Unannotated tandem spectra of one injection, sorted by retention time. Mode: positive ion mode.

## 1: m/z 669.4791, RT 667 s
m/z|rel_int
667.403|100
627.528|78
226.952|64
275.163|61
362.930|57
158.969|52
667.516|44
235.125|39
555.488|35
311.296|34
294.939|33
666.652|32
234.827|30
165.102|30
173.154|29
347.257|29
666.326|28
628.544|28
235.171|27
191.109|26
201.086|25
272.197|25

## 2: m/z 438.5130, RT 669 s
m/z|rel_int
300.993|100
357.207|88
207.031|72
270.326|68
184.891|65
213.257|65
259.927|65
434.144|65
301.179|63
436.390|63
276.880|62
401.364|62
437.006|60
242.292|57
371.160|57
436.218|52

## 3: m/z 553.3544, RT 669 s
m/z|rel_int
497.279|100
498.280|33
551.356|28
499.289|12
441.216|9
551.456|6
442.228|5
550.632|4
271.158|4
498.065|4
329.260|4
340.364|4
464.511|4
550.832|4
254.301|3
482.526|3
551.836|3
129.999|3
515.316|3
500.287|3
385.153|3
538.306|3

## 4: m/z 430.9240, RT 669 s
m/z|rel_int
226.951|100
429.321|21
428.237|12
428.290|8
227.957|8
158.964|6
362.923|6
85.887|6
429.159|6
364.268|5
390.379|5
261.138|5
345.231|5
415.258|5
416.260|5
320.863|5
184.106|5
194.006|5
156.094|5
293.004|5
429.269|5
161.129|4

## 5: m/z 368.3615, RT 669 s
m/z|rel_int
282.317|100
326.344|61
283.332|22
308.328|22
327.348|19
298.312|15
227.054|14
298.862|14
366.212|13
184.891|13
301.145|13
366.288|12
245.056|12
158.969|12
366.136|11
252.877|11
328.338|10
162.053|10
285.329|10
184.174|9
351.125|8
325.029|8

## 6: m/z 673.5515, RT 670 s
m/z|rel_int
275.162|100
627.529|52
669.971|46
628.544|32
276.159|27
345.241|23
346.247|23
670.466|23
347.258|20
226.957|15
247.167|15
670.965|15
669.468|14
223.129|14
365.203|13
275.206|13
516.457|12
629.548|12
146.118|12
138.067|11
156.074|11
235.147|10

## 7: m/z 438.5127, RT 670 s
m/z|rel_int
371.168|100
372.163|61
300.995|57
167.053|47
335.147|47
242.277|44
279.276|44
421.297|42
406.723|40
186.223|38
365.960|38
403.131|37
129.982|36
396.291|35
431.526|35
344.909|33
185.884|32

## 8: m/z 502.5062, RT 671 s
m/z|rel_int
437.232|100
500.519|59
320.868|52
252.877|51
226.951|48
159.971|38
500.331|35
500.794|35
430.922|34
436.947|33
193.823|32
438.238|32
253.869|31
411.262|31
499.583|31
158.948|30
205.110|30
371.167|29
407.008|29
296.955|28
339.174|28
435.234|28

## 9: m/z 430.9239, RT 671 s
m/z|rel_int
226.952|100
429.323|22
158.962|13
362.926|9
415.261|8
428.258|7
223.050|7
362.196|7
145.116|7
184.891|7
275.157|6
355.223|6
362.230|6
428.307|6
141.126|6
363.259|6
400.884|6
429.214|6
294.945|6
91.979|5
221.131|5
90.975|5

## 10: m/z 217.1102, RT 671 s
m/z|rel_int
215.087|100
188.124|96
188.149|75
182.124|64

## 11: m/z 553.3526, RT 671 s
m/z|rel_int
551.353|100
497.276|75
550.622|38
498.293|32
340.365|20
551.626|19
494.560|15
210.232|13
237.165|13
264.186|13
155.070|13
267.290|13
255.295|12
502.872|12
132.979|12
315.269|11
483.262|11
499.292|11
129.989|11
121.014|10
329.194|10
327.234|10

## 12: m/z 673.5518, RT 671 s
m/z|rel_int
275.162|100
627.535|41
346.248|29
670.469|25
628.538|23
669.461|21
671.528|19
276.164|16
669.967|14
673.548|12
234.160|12
670.970|12
235.132|11
345.240|11
515.441|11
629.546|11
671.469|10
303.226|10
375.234|8
516.444|8
347.254|8
233.113|8

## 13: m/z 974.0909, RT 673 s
m/z|rel_int
494.565|100
495.567|37
362.928|17
226.952|15
702.851|9
498.928|7
838.833|7
294.930|7
496.576|6
433.081|5
566.875|5
633.124|4
573.154|4
602.217|4
497.352|4
557.783|4
252.874|4
667.383|4
651.875|4
315.226|4
494.510|3
227.948|3

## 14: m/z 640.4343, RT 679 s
m/z|rel_int
122.094|100
638.621|90
571.513|72
502.943|70
158.967|67
332.220|63
372.169|60
607.381|60
312.294|59
502.510|57
624.914|57
235.208|56
638.664|55
402.827|54
569.355|52
594.831|52
637.403|52
218.926|51
315.216|51
366.142|51
263.103|50
330.311|50

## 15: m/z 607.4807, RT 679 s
m/z|rel_int
265.966|100
226.953|96
605.426|93
401.937|74
329.246|66
472.912|41
333.209|40
430.915|40
336.938|39
282.316|38
362.924|38
604.494|38
129.986|32
482.543|28
147.125|28
404.909|28
469.921|25
458.945|23
227.946|22
333.899|22
200.127|21
200.953|21

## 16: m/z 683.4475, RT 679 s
m/z|rel_int
494.568|100
226.953|95
681.467|83
371.172|69
613.342|63
244.218|60
346.782|58
643.670|58
295.113|55
158.964|54
331.137|54
438.513|54
617.533|54
256.103|53
680.721|53
107.961|51
123.041|51
204.991|51
305.251|50
409.111|50
420.812|50
534.792|50

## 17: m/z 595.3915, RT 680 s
m/z|rel_int
595.385|100
226.949|33
525.291|29
252.874|18
254.284|13
362.926|13
430.915|11
592.485|11
391.930|11
457.838|10
394.210|10
593.467|10
471.252|10
526.604|9
553.014|9
591.608|9
127.036|9
277.224|9
592.652|9
129.987|9
288.940|9
592.596|8

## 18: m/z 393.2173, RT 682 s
m/z|rel_int
393.211|100
226.947|12
391.214|11
173.146|6
350.819|6
145.885|5
391.172|5
158.966|5
324.934|4
355.213|4
191.068|4
149.023|4
390.269|4
347.146|4
219.141|3
271.161|3

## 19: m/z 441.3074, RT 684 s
m/z|rel_int
438.503|100
439.504|77
438.243|30
439.237|21
439.344|18
214.220|16
158.961|14
360.831|14
439.777|14
368.906|13
382.193|13
327.205|13
381.994|12
276.113|12
399.240|12
157.117|12
315.160|12
127.151|11
329.145|11
333.150|11
197.977|10
226.947|10

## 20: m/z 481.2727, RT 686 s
m/z|rel_int
441.298|100
442.295|39
304.146|29
418.777|29
129.987|25
479.249|25
413.261|24
375.232|23
383.411|23
307.187|22
337.118|22
438.447|21
443.307|20
478.286|20
429.751|20
256.253|19
284.284|19
344.333|19
369.177|19
216.925|18
248.906|18
445.770|18

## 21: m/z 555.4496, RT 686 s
m/z|rel_int
327.229|100
553.373|28
216.922|20
552.608|19
328.235|17
464.519|17
553.259|15
129.995|13
423.962|13
294.109|12
317.156|12
516.510|12
268.973|12
189.048|12
293.294|12
552.368|12
243.969|11
326.967|11
168.146|11
553.886|11
159.122|11
521.833|11

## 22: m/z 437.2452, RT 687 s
m/z|rel_int
371.157|100
320.862|74
372.162|69
186.177|61
272.315|58
434.752|55
243.251|54
252.878|54
253.875|53
407.976|51
434.279|46
270.315|44
434.206|43
226.955|30

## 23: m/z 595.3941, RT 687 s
m/z|rel_int
226.951|100
362.927|79
593.370|60
525.278|56
388.865|53
116.050|44
255.288|42
578.589|41
122.107|40
184.894|39
90.973|38
355.249|38
383.183|38
163.153|38
526.304|38
180.112|37
309.136|36
256.290|35
303.150|35
522.582|35
527.297|35
527.795|35

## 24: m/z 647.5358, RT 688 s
m/z|rel_int
235.131|100
263.161|35
319.223|20
236.134|17
226.952|16
321.238|13
320.232|13
249.143|10
322.245|10
601.516|9
602.516|9
362.930|7
475.416|7
275.158|7
645.492|7
207.106|6
177.127|6
304.274|6
476.418|5
265.961|5
481.260|5
292.242|5

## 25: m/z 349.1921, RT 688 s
m/z|rel_int
347.164|100
160.132|76
346.166|69
265.961|67
188.782|64
306.203|64
310.351|64
129.991|62
347.250|53

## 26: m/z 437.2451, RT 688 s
m/z|rel_int
158.965|100
355.849|77
167.048|73
185.897|72
184.886|69
406.229|68
268.958|64
186.892|62
214.221|59
267.160|58
403.202|58
346.188|55
434.298|55
226.951|54
297.328|54
251.044|53
372.164|51
435.366|51
355.286|50
434.266|49
149.021|47
391.227|47

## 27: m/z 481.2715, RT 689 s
m/z|rel_int
441.298|100
442.307|86
478.789|59
256.306|49
379.181|49
421.235|46
433.222|45
479.346|45
252.873|43
353.207|43
479.215|42
197.987|40
284.293|40
239.167|38
294.176|38
438.466|38
479.254|36
479.390|32

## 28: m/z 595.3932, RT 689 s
m/z|rel_int
362.924|100
525.291|93
226.949|88
538.382|60
592.638|59
252.876|58
454.360|57
282.321|55
156.080|54
352.893|50
245.110|49
348.268|49
294.945|48
327.899|48
532.285|48
158.959|47
455.498|47
576.480|47
254.874|44
460.921|44
479.290|44
524.836|44

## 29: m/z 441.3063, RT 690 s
m/z|rel_int
438.504|100
439.501|77
438.240|26
371.167|16
439.238|16
304.898|9
357.883|9
342.207|8
158.966|8
107.088|8
399.250|7
438.403|7
188.034|7
265.949|7
377.079|7
414.311|7
439.314|7
186.199|7
315.160|7
397.226|7
437.770|7
235.904|6

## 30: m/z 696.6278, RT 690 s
m/z|rel_int
299.162|100
219.097|63
693.466|55
370.250|50
651.523|49
628.330|47
369.232|42
277.205|42
300.164|37
652.532|34
631.516|33
372.255|31
341.207|30
687.490|30
133.070|29
342.213|29
371.256|29
490.897|28
158.968|27
169.190|27
614.231|27
164.082|26

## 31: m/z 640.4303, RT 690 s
m/z|rel_int
569.312|100
345.249|95
215.128|72
283.265|71
230.104|64
638.390|64
377.965|60
369.034|59
181.091|56
215.089|56
311.284|55
311.312|55
527.346|55
553.368|55
570.306|55
629.467|55
638.674|55
281.261|53
354.360|53
163.008|52
226.952|52
277.164|52

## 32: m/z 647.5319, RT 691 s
m/z|rel_int
235.130|100
559.392|33
321.237|29
319.226|29
226.954|25
611.428|16
560.411|16
194.122|15
645.400|14
320.235|13
475.411|13
379.914|11
180.823|11
237.142|11
291.893|10
575.310|10
577.473|10
643.414|10
158.966|10
252.156|10
447.899|10
629.471|10

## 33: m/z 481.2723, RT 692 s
m/z|rel_int
441.300|100
395.201|72
477.279|70
98.978|69
479.464|69
226.954|66
435.229|66
442.303|66
345.174|64
478.175|64
141.163|61
479.336|58
235.125|57
270.324|55
355.241|55
375.073|55
479.193|55
479.251|55
329.161|52
479.540|45

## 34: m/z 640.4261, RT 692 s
m/z|rel_int
283.261|100
569.319|100
158.966|94
304.270|88
345.248|84
336.934|76
214.120|75
607.380|66
346.229|65
638.397|64
226.951|60
235.213|60
281.247|60
505.418|60
609.948|60
367.258|59
395.174|59
259.118|56
411.190|55
568.308|55
637.397|55
298.307|54

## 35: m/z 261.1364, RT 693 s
m/z|rel_int
259.151|100
86.936|90
259.123|83

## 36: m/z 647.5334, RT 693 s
m/z|rel_int
235.131|100
226.953|22
321.241|19
559.397|17
602.520|14
236.134|13
320.229|11
351.228|10
193.118|10
337.228|9
277.178|9
292.241|8
611.922|7
445.227|7
475.415|7
209.115|7
335.217|7
362.927|7
255.288|6
226.119|6
249.157|6
644.372|6

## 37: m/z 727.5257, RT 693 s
m/z|rel_int
641.471|100
226.950|89
642.480|73
158.966|45
456.825|41
324.244|40
555.435|40
592.816|36
685.448|36
725.473|34
643.509|32
190.128|31
184.890|31
686.427|31
107.963|29
322.873|29
252.879|28
298.160|28
320.877|28
657.360|27
357.176|26
206.129|26

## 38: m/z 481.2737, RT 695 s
m/z|rel_int
441.299|100
227.246|25
370.114|24
311.215|24
439.188|24
462.504|23
478.529|23
479.320|22
477.771|22
411.170|21
435.662|21
387.811|20
442.295|20
275.167|20
129.991|19
133.841|19
384.775|18
419.171|18
423.236|18
443.440|18
256.259|18
268.261|18

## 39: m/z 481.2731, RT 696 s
m/z|rel_int
441.295|100
226.953|65
449.263|43
240.271|42
414.268|40
197.976|38
464.518|38
419.334|36
467.840|36
335.263|35
331.223|34
467.358|34
147.115|33
315.167|33
149.021|33
223.103|33
245.139|33
447.051|33
474.796|32
343.122|31
451.413|31
472.159|30

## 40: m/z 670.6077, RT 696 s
m/z|rel_int
235.130|100
275.161|19
345.240|13
627.527|13
226.952|13
430.907|11
667.399|10
375.210|10
317.210|10
265.964|10
347.250|9
236.137|9
307.267|9
165.089|8
276.173|8
277.217|6
346.248|6
605.401|6
158.968|5
144.137|5
297.239|5
628.531|5

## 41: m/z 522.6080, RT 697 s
m/z|rel_int
520.575|100
133.085|40
455.309|38
270.319|36
320.873|34
388.845|32
503.297|31
519.570|30
321.863|26
456.326|26
218.917|25
519.379|25
389.852|23
473.055|23
226.948|22
488.424|22
213.928|22
495.274|22
520.510|22
184.894|21
256.310|21
378.218|21

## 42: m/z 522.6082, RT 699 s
m/z|rel_int
520.584|100
320.862|58
485.295|35
519.322|33
270.312|30
226.949|25
184.896|22
271.323|20
455.311|19
520.804|19
519.567|18
388.854|17
108.096|16
247.773|16
162.999|16
436.499|16
202.230|15
216.924|15
456.268|15
414.953|15
158.960|15
312.006|14

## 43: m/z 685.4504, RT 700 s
m/z|rel_int
683.432|100
683.543|25
129.989|16
273.173|13
518.410|12
494.572|12
615.351|12
226.949|11
533.209|11
481.909|11
237.144|10
604.231|10
236.124|10
158.961|10
191.125|10
151.084|10
285.816|10
264.208|9
265.951|9
271.078|9
359.263|9
613.311|9

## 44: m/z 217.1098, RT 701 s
m/z|rel_int
215.126|100
215.085|80
175.210|52
161.073|46
188.119|45
148.956|42
199.103|39

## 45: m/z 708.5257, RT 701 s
m/z|rel_int
495.267|100
496.270|60
551.328|34
663.451|30
552.331|29
664.454|27
439.205|25
607.393|21
226.952|19
665.453|15
362.928|12
497.266|12
608.406|11
553.335|11
495.581|10
277.144|10
539.251|9
640.961|9
343.247|8
107.004|8
200.956|8
291.177|8

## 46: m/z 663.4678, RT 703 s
m/z|rel_int
495.265|100
607.388|64
439.201|52
362.924|48
226.952|46
551.326|46
235.130|38
496.265|36
608.391|33
430.914|33
383.136|26
440.207|24
333.244|18
158.963|14
661.484|14
661.385|13
384.135|13
661.544|11
497.267|11
327.082|11
552.327|10
294.934|10

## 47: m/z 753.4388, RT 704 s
m/z|rel_int
685.432|100
686.433|43
687.438|13
226.953|12
94.062|11
710.387|7
419.251|7
566.886|7
683.438|7
420.250|7
404.918|6
709.401|6
727.974|6
158.970|6
281.046|6
49.984|6
411.310|6
631.991|6
751.458|6
419.741|5
749.355|5
751.513|5

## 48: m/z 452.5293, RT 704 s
m/z|rel_int
450.250|100
184.895|78
269.206|63
386.983|61
173.019|56
247.174|56
345.899|53
191.155|51
314.964|49
395.228|47
243.284|46
393.213|33

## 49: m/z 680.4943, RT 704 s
m/z|rel_int
663.452|100
495.264|87
496.267|42
664.453|41
551.325|25
439.201|21
607.389|13
608.391|11
552.329|11
440.201|9
665.454|9
497.268|8
226.949|6
613.350|6
678.442|4
499.304|4
663.531|4
383.135|4
633.227|4
362.931|3
553.333|3
191.069|3

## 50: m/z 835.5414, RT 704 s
m/z|rel_int
173.078|100
226.950|33
566.889|17
771.480|13
170.164|13
430.910|12
770.830|12
685.429|11
634.866|9
702.853|9
174.082|9
132.988|8
431.911|8
175.121|7
498.897|7
507.789|6
673.896|6
227.957|6
158.966|6
447.168|6
173.022|6
249.014|6

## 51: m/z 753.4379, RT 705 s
m/z|rel_int
685.604|100
686.611|59
687.611|20
419.357|14
751.718|11
727.637|9
94.087|8
711.575|7
363.016|6
683.606|6
605.160|6
688.611|6
117.117|5
623.239|5
551.449|5
685.186|5
481.343|5
685.786|5
686.985|5
339.266|4
684.207|4
223.159|4

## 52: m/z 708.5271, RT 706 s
m/z|rel_int
495.390|100
663.619|71
551.466|43
664.622|26
496.393|26
439.313|21
552.467|20
607.542|15
608.545|10
665.625|9
440.315|6
553.473|6
497.397|4
383.235|4
666.626|3
609.552|2
363.261|2

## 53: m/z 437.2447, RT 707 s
m/z|rel_int
184.935|100
298.767|81
227.122|73
305.051|68
435.405|65
123.050|62
435.312|60
216.979|59
303.222|59
416.720|59
157.021|57
211.195|57
371.259|43

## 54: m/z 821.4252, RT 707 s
m/z|rel_int
685.605|100
686.607|47
687.616|18
164.186|16
163.162|13
819.770|12
818.761|10
685.415|9
162.160|8
135.134|8
162.141|8
160.177|7
227.005|7
154.198|7
816.711|7
163.042|6
431.034|6
373.264|6
488.439|6
818.703|6
432.010|6
726.619|6

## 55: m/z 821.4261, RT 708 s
m/z|rel_int
685.603|100
686.612|57
227.006|24
818.772|20
162.169|16
163.166|14
157.125|13
147.150|10
228.029|9
363.023|9
687.621|9
160.151|9
337.680|8
218.977|8
817.713|8
165.130|8
233.149|8
156.176|8
819.910|8
327.030|8
468.430|8
297.358|7

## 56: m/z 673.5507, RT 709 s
m/z|rel_int
275.231|100
627.692|37
276.234|27
346.336|23
628.693|14
345.328|13
347.338|9
538.050|8
340.272|8
402.031|7
275.273|7
266.030|7
671.562|7
248.239|6
235.208|6
303.260|6
247.228|6
542.432|6
363.347|5
191.153|5
264.206|5
361.321|5

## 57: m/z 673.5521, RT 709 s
m/z|rel_int
275.229|100
346.334|40
628.689|20
627.687|17
276.234|17
227.008|15
345.319|11
671.559|8
292.279|6
405.015|6
263.236|6
671.973|6
195.175|6
507.439|6
642.587|6
378.330|5
236.180|5
266.028|5
336.992|5
340.758|5
361.320|5
425.978|5

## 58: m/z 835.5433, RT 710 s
m/z|rel_int
173.121|100
227.008|58
703.030|27
431.026|24
567.032|19
159.005|15
635.032|15
771.037|13
363.013|12
499.026|11
500.463|11
831.762|9
228.010|8
327.040|8
295.018|7
514.864|7
637.043|7
174.122|7
177.182|7
375.332|7
175.121|7
291.269|7

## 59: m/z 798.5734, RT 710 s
m/z|rel_int
136.146|100
227.009|23
320.941|15
137.141|15
499.015|13
795.625|13
363.022|12
635.033|12
795.713|11
468.420|9
727.639|9
463.896|8
464.328|8
654.611|8
95.105|7
122.126|7
544.584|7
301.059|7
349.240|7
432.031|7
661.074|7
664.015|7

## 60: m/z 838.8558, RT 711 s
m/z|rel_int
173.079|100
362.924|54
702.862|52
226.952|47
566.890|23
430.920|22
634.871|13
836.466|12
770.849|12
498.897|11
175.124|10
174.083|9
771.481|9
499.907|9
685.437|9
835.560|8
770.939|8
836.544|8
837.260|8
772.485|7
836.626|7
359.440|7

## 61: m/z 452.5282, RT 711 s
m/z|rel_int
450.296|100
450.190|97
449.158|95
187.064|94
393.219|90
175.120|81
376.273|76
363.170|71
449.192|66
173.075|63
175.018|61
449.322|61
450.475|60
256.323|56
449.250|45

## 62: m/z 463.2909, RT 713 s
m/z|rel_int
393.207|100
158.963|97
67.994|67
226.950|65
461.296|61
363.960|38
460.806|38
294.940|37
394.210|35
90.974|34
421.910|33
460.321|28
461.265|27

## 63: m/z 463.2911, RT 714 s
m/z|rel_int
226.950|100
393.214|82
158.963|69
147.930|61
461.348|57
415.268|50
357.149|45
110.972|43
192.920|43
190.932|42
256.925|41
394.209|41
242.290|39
461.393|39
228.944|39
419.323|38
223.085|37
415.204|37
421.276|37
252.880|35
302.225|35
378.197|34

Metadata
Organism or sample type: Cyanobacteria
Acquired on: maXis
Preparation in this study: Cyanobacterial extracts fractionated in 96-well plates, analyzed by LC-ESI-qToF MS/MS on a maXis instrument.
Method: LC-ESI-qToF MS/MS, maXis
Data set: Cyanobacteria
